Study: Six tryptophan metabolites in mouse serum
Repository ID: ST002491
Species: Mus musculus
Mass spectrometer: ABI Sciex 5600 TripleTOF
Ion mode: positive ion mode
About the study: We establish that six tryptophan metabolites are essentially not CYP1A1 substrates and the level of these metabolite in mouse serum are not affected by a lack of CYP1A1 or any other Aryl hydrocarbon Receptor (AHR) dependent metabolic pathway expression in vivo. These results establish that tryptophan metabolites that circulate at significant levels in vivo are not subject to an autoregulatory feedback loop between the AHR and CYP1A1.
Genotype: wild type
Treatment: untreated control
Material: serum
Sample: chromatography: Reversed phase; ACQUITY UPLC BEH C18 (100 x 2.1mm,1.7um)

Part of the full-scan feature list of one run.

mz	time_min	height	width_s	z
584.333	13.86	6.1e3	14	-
842.465	13.86	2.2e3	17	-
502.293	13.90	4.3e5	7	1
482.323	13.90	1.6e5	7	1
566.321	13.90	8.4e4	7	1
524.274	13.90	2.4e4	12	1
300.634	13.90	7.3e3	12	-
573.299	13.90	4.0e3	19	-
480.346	13.90	4.0e3	7	-
570.797	13.90	3.8e3	12	-
301.633	13.90	2.9e3	17	-
551.385	13.90	2.4e3	14	-
544.340	13.94	1.3e6	7	-
545.343	13.94	9.3e5	7	1
478.293	13.94	1.4e5	10	1
518.690	13.94	3.8e4	7	1
560.298	13.94	1.3e4	10	2
561.301	13.94	7.6e3	12	-
500.276	13.94	6.0e3	19	-
558.799	13.94	2.1e3	19	-
520.339	13.98	4.8e6	10	1
542.322	13.98	2.6e5	10	1
548.300	13.98	4.2e4	7	2
623.440	13.98	3.7e4	12	1
807.966	13.98	2.7e4	19	2
539.313	13.98	2.3e4	17	2
798.977	13.98	1.8e4	19	-
288.633	13.98	1.3e4	12	2
279.648	13.98	1.2e4	12	2
531.323	13.98	1.0e4	17	-
536.334	13.98	5.8e3	12	-
412.209	13.98	5.7e3	14	-
547.298	13.98	5.1e3	17	-
271.659	13.98	4.6e3	10	-
802.988	13.98	3.5e3	12	-
289.633	14.02	6.3e3	19	2
524.371	14.02	4.7e3	14	-
678.474	14.02	2.9e3	19	-
562.352	14.06	7.4e3	17	-
627.425	14.06	3.1e3	12	-
566.451	14.06	2.9e3	10	1
700.468	14.06	2.8e3	14	-
571.359	14.10	1.1e5	10	1
592.338	14.10	6.1e4	12	-
528.309	14.10	4.6e4	7	1
530.320	14.10	1.8e4	14	-
508.341	14.14	7.8e4	10	1
454.295	14.14	3.5e4	12	-
496.340	14.18	2.7e6	10	1
518.323	14.18	2.0e5	10	1
515.315	14.18	1.3e4	7	-
478.331	14.18	8.9e3	10	-
523.301	14.18	8.2e3	12	-
297.148	14.18	7.8e3	7	-
527.323	14.18	7.5e3	10	-
766.491	14.18	4.4e3	17	-
598.267	14.18	3.5e3	12	-
298.147	14.18	3.4e3	24	-
280.173	14.18	3.4e3	21	-
580.290	14.18	3.3e3	17	-
275.634	14.18	3.2e3	12	-
313.168	14.18	3.1e3	12	-
516.684	14.18	2.5e3	19	-
259.660	14.18	2.0e3	21	-
391.285	14.18	2.0e3	119	-
483.356	14.18	1.8e3	12	-
534.295	14.22	4.5e3	24	-
600.261	14.22	3.2e3	29	-
675.478	14.22	2.2e3	10	-
500.383	14.22	1.8e3	40	-
514.378	14.26	2.5e3	7	-
697.489	14.26	2.0e3	14	-
546.355	14.30	1.4e6	10	1
568.337	14.30	1.6e5	10	-
504.309	14.30	3.7e4	7	1
631.444	14.30	2.6e3	12	-
454.293	14.34	1.1e5	7	1
476.277	14.34	9.9e3	14	-
550.307	14.34	4.4e3	14	-
789.492	14.34	2.8e3	17	-
510.320	14.38	3.2e3	14	-
971.614	14.38	2.5e3	17	-
496.339	14.41	5.2e6	10	1
991.671	14.41	3.2e6	7	1
494.770	14.41	4.0e4	12	-
524.301	14.41	2.9e4	21	2
771.968	14.41	2.3e4	10	2
478.329	14.41	1.8e4	10	-
527.323	14.41	1.0e4	10	1
763.483	14.41	1.0e4	10	-
507.326	14.41	8.1e3	21	1
276.634	14.41	6.1e3	14	-
770.966	14.41	5.3e3	10	-
511.321	14.41	3.7e3	7	-
277.633	14.41	3.2e3	24	-
522.356	14.45	3.7e5	10	1
518.322	14.45	2.8e5	17	1
599.441	14.45	3.6e4	10	1
515.314	14.45	1.9e4	12	2
399.252	14.45	1.7e4	14	1
